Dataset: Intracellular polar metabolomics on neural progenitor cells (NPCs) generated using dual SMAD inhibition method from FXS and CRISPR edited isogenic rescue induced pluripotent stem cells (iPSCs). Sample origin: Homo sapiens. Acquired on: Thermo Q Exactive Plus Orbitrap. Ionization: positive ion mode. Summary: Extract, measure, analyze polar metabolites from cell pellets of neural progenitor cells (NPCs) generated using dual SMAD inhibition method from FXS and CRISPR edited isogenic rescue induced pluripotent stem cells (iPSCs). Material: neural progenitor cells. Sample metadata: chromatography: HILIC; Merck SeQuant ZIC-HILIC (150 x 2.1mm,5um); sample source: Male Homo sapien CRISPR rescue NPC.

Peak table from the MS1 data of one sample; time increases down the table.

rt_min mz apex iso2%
9.97 237.196 5.1e4 -
9.97 214.126 4.9e4 -
9.97 95.086 4.3e4 -
9.97 152.090 4.1e4 -
9.97 165.098 3.7e4 -
9.99 420.106 3.1e5 -
9.99 529.970 3.0e5 -
9.99 97.029 1.7e5 -
9.99 570.998 9.9e4 -
9.99 567.969 5.2e4 -
9.99 172.112 4.2e4 -
10.01 398.068 3.5e5 -
10.01 219.043 2.1e5 -
10.01 222.116 1.7e5 -
10.01 134.026 1.0e5 -
10.01 158.117 6.3e4 -
10.01 212.118 5.0e4 -
10.01 150.055 4.5e4 -
10.01 171.109 4.0e4 -
10.04 291.129 3.0e5 -
10.04 291.064 2.5e5 -
10.04 577.184 2.0e5 -
10.04 91.523 1.2e5 -
10.04 174.022 6.7e4 -
10.04 198.001 6.4e4 -
10.04 124.112 4.7e4 -
10.06 706.367 1.5e5 -
10.06 731.185 1.2e5 -
10.06 134.027 1.0e5 -
10.06 156.102 4.9e4 -
10.06 148.116 4.6e4 -
10.06 156.990 4.5e4 -
10.09 144.048 2.5e5 -
10.09 248.076 2.5e5 -
10.09 705.937 1.3e5 -
10.09 538.083 9.2e4 -
10.09 404.052 6.4e4 -
10.09 112.039 6.1e4 -
10.09 313.175 6.1e4 -
10.09 118.092 4.3e4 -
